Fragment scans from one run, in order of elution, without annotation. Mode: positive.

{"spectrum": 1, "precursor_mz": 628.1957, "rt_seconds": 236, "mz": [73.0465,147.0643,149.0464,171.0808,207.0329,223.0636,238.1521,241.0756,266.9996,281.0495,297.0831,341.0182,355.0688,371.1008,389.1123,413.2708,414.2699,429.0873,445.1176,461.1794,517.2503,593.1595,611.1711,611.2884,611.4486,628.1945], "ab": [18,10,12,13,57,231,30,41,175,188,75,153,820,999,30,20,15,153,305,12,27,69,84,94,19,796]}

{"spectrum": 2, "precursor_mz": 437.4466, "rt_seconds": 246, "mz": [57.0716,71.0867,72.0890,88.1133,89.1165,111.0955,113.1336,114.1364,149.0228,150.0269,150.0951,167.0307,167.0407,168.0371,250.2114,262.1528,279.1576,279.2152,280.1620,321.2895,350.1615,350.2203,350.3460,377.2623,377.3175,377.3365,391.2858,392.2883,396.2952,409.2442,419.3793,419.4049,437.4477], "ab": [35,31,27,830,16,22,58,17,646,297,21,86,38,80,19,35,117,43,113,22,18,54,115,33,23,37,150,999,26,20,54,95,724]}

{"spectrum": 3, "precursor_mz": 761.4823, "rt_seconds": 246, "mz": [179.1061,203.1427,219.1745,576.2700,632.3315,688.3939,744.4542,761.4831], "ab": [46,16,874,9,17,38,124,999]}

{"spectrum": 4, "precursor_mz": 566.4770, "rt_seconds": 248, "mz": [88.1131,135.1161,147.1165,161.1317,175.1465,233.2259,243.2097,257.2263,259.2426,287.2734,369.3512,479.3777], "ab": [120,13,22,23,14,12,16,11,11,12,999,16]}

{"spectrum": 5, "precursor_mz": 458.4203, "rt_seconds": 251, "mz": [88.1128,109.0667,133.0759,155.0313,156.0350,173.0430,174.0487,199.1278,283.2587,285.1685,286.1725,315.1751,346.9376,357.2733,391.3476,391.3627,397.2803,397.2955,398.2964,399.2565,400.3742,405.3666,416.3037,417.2791,423.2989,423.3762,423.4165,441.3232,441.3513,441.3797,441.4071,458.4198], "ab": [976,10,14,55,16,59,19,11,17,45,52,27,13,41,18,10,10,60,569,24,18,22,10,16,14,84,14,41,19,27,19,999]}

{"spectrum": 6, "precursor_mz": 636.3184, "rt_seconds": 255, "mz": [533.2217,563.2307,589.2828,619.2934,636.3185], "ab": [11,28,101,999,131]}

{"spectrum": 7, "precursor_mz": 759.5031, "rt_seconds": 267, "mz": [149.0187,177.1295,184.0720,185.0810,203.1421,219.1736,324.3260,360.3263,369.1919,369.4312,391.2793,405.3076,421.2239,421.3149,422.2315,422.2630,422.2943,422.3353,512.4334,630.3459,635.8789,699.3806,699.6710,741.5401,741.5690,742.4378,742.4706,742.5046,742.6129,759.5012], "ab": [5,50,53,5,8,529,6,17,6,18,7,10,18,31,17,11,7,29,10,22,8,17,6,6,9,25,58,27,12,999]}

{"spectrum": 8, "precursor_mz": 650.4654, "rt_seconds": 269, "mz": [88.1140,125.0268,149.0221,166.0515,177.0635,184.0702,202.0730,202.0844,220.0823,313.1520,413.2650,523.4416,541.4480,541.4808,563.4039,590.1843,605.2874,605.3200,614.4247,633.2985,633.5152,650.4684], "ab": [20,25,6,10,41,318,31,7,207,65,30,59,6,6,93,18,24,131,24,31,81,999]}

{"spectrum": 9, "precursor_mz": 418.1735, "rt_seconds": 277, "mz": [57.0712,88.1127,147.0200,147.1145,148.0277,148.1205,159.0192,159.0765,160.0848,165.0332,188.1221,194.0481,215.1359,216.1450,223.0544,224.0481,229.0055,230.0047,272.2133,280.1179,284.1519,287.0089,305.0312,306.0398,336.1817,361.1034,362.0948,383.3307,401.3520], "ab": [80,120,186,240,68,261,40,45,71,56,55,56,100,112,153,149,192,126,302,412,61,41,239,126,999,190,868,141,124]}

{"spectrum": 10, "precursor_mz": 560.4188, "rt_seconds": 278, "mz": [88.1114,543.4874,560.4178], "ab": [173,82,999]}

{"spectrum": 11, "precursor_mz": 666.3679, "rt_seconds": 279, "mz": [223.0522,271.2069,279.1127,335.1757,433.1534,453.1226,509.1821,565.2465,621.3089,666.3677], "ab": [11,12,13,19,23,23,101,70,824,999]}

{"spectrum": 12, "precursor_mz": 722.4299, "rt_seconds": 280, "mz": [60.0834,102.1284,279.1152,335.1751,433.1528,453.1188,509.1841,565.2474,621.3089,720.1218,722.4250], "ab": [16,563,8,12,14,12,60,49,794,15,999]}

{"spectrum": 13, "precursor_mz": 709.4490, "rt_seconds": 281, "mz": [88.1135,89.1168,621.3138,622.3121,643.2922,707.1509], "ab": [999,233,31,12,14,40]}

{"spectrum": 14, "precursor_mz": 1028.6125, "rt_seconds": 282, "mz": [335.1759,391.2832,509.1832,565.2478,621.3091,638.3360,1028.6129], "ab": [12,21,43,81,999,395,149]}

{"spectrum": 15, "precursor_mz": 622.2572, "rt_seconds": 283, "mz": [57.0729,159.0804,193.0415,205.0421,213.1642,214.1679,215.1437,216.1474,223.0527,224.0563,241.0635,241.1952,242.1998,243.1753,244.1779,271.2067,272.2103,279.1160,280.1193,297.1256,298.1291,321.0303,335.1785,336.1820,377.0932,397.0603,398.0649,433.1556,434.1592,453.1245,454.1279,509.1868,510.1897,565.2491,566.2517,620.3301], "ab": [15,22,17,19,20,19,59,48,194,108,29,21,25,23,23,112,144,182,155,27,24,14,163,208,16,56,58,50,66,202,321,446,999,168,814,33]}

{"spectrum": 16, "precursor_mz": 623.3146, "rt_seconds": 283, "mz": [215.1429,216.1462,223.0515,224.0552,225.0578,271.2064,272.2099,273.2132,279.1148,280.1181,281.1210,335.1781,336.1803,337.1843,398.0648,399.0656,434.1566,435.1618,453.1234,454.1261,455.1295,509.1861,510.1884,511.1919,566.2515,567.2549,621.3309,623.3164], "ab": [9,10,38,30,14,17,23,15,26,31,20,19,34,28,12,9,11,14,14,56,68,20,135,265,48,210,6,999]}

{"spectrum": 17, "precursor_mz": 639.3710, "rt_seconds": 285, "mz": [223.0526,224.0550,271.2060,272.2096,279.1150,280.1188,335.1777,336.1814,453.1235,454.1269,509.1862,510.1893,565.2483,566.2515,621.3101,622.3121], "ab": [31,18,21,26,32,26,34,45,31,63,97,247,34,240,28,999]}

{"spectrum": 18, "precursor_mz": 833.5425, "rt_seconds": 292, "mz": [163.1112,203.1423,219.1746,324.1194,362.1681,380.1816,413.2667,414.2701,415.2708,441.2985,442.2984,443.3088,486.2229,542.2865,580.3357,592.2645,598.3470,648.3323,688.4725,704.3886,719.5956,748.5356,760.4525,770.5069,798.4943,816.5148,833.5405], "ab": [9,5,218,21,6,41,7,13,6,8,13,9,24,88,11,8,111,20,5,55,6,7,134,15,6,432,999]}

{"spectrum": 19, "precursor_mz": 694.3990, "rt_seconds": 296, "mz": [74.0980,155.0111,253.2513,407.2518,579.5332,621.3083,634.1807,677.4320,677.4614,677.4992,694.3975], "ab": [82,12,10,21,774,27,10,13,16,25,999]}

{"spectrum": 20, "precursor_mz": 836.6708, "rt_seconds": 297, "mz": [165.0886,184.0723,347.2907,361.2617,374.3383,428.3732,428.3953,429.3723,446.4005,485.3658,562.2384,562.2781,712.7441,716.4586,736.5752,739.5833,751.4797,774.7184,774.8146,776.4813,776.5020,777.5067,778.5219,778.5582,780.3920,780.4306,783.5273,801.5023,801.6182,818.5809,818.6257,819.4943,833.8404,836.6725], "ab": [554,56,60,37,22,51,128,980,406,26,92,37,31,21,42,32,32,75,32,202,157,86,43,32,54,209,22,55,44,96,44,74,22,999]}

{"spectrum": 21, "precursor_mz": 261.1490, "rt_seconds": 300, "mz": [54.9954,71.9538,82.9978,88.1181,98.9768,99.9788,140.0012,141.0056,157.0466,158.9983,159.0285,159.0383,159.9706,160.0002,160.0125,160.0447,178.0599,201.0621,201.1360,244.1741], "ab": [37,84,23,93,999,136,301,176,93,31,250,31,63,125,47,31,66,368,35,77]}

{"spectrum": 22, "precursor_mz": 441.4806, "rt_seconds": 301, "mz": [59.0606,88.1131,354.1982,383.3121,441.4817], "ab": [65,999,318,434,367]}

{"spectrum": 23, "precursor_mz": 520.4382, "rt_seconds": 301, "mz": [88.1141,102.1316,307.1084,414.2800,417.3566,503.3069,503.3281,503.3435,520.4343], "ab": [787,41,27,83,31,23,78,11,999]}

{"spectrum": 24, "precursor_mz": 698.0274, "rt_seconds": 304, "mz": [146.9815,492.4797,514.4594,515.4606,638.1503,638.4486,639.4534,640.4512,698.0229], "ab": [28,19,716,566,29,942,999,20,252]}

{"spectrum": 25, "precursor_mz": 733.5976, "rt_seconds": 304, "mz": [184.0736,282.2779,675.5438,733.5945], "ab": [262,16,999,218]}

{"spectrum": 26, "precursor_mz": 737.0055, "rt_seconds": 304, "mz": [184.0732,416.1895,444.2203,460.2777,460.7805,474.4567,492.4731,514.4604,515.4484,554.3836,596.5016,618.1817,619.1876,638.4542,639.4189,639.4535,654.4315,675.5344,676.4716,677.4683,677.5533,678.4792,678.5722,694.5079,694.5193,695.0131,697.5247,698.5235,700.5272,705.5106,706.0062,706.5046,706.5394,716.4368,718.3875,737.0057], "ab": [100,36,24,31,12,89,19,216,20,14,64,22,36,297,15,92,37,34,76,45,30,23,15,11,61,54,588,144,8,69,271,15,23,8,23,999]}

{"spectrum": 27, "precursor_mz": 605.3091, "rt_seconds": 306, "mz": [89.1122,119.0854,198.1360,215.1232,223.0538,225.0624,279.0965,281.1362,297.1327,335.1832,343.0872,381.0772,399.1490,414.2884,437.1238,437.1487,493.1903,549.2560,570.4933,588.4522,605.3152], "ab": [9,14,6,31,15,48,10,13,7,18,15,48,12,12,123,25,272,176,9,34,999]}

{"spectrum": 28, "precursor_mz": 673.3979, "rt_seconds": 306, "mz": [88.1170,89.1175,119.0835,121.0950,184.0730,283.1181,283.1787,283.2318,413.2620,441.2120,548.0246,656.4412], "ab": [73,74,128,172,584,132,198,999,159,164,183,602]}

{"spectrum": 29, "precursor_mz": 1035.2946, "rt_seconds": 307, "mz": [413.2434,413.2645,413.2807,414.2758,415.2528,479.0807,616.1716,643.2933,643.3184,644.2885,644.3229,645.2888,645.3282,697.5062,709.4158,856.5909,865.4453,895.2496,911.5144,913.1094,935.6131,965.3042,965.3469,973.2102,973.4480,973.5383,1035.2974], "ab": [99,110,99,329,297,106,80,82,82,999,410,342,82,85,43,189,190,992,49,130,198,662,251,202,202,50,52]}

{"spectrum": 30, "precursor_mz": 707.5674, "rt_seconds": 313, "mz": [184.0726,494.4843,500.4850,518.5034,524.5016,648.4918,707.5654], "ab": [8,25,19,9,135,245,999]}

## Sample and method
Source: Homo sapiens
Treatment: peak exercise
Material: plasma
Method: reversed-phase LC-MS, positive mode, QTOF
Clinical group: healthy control
Study: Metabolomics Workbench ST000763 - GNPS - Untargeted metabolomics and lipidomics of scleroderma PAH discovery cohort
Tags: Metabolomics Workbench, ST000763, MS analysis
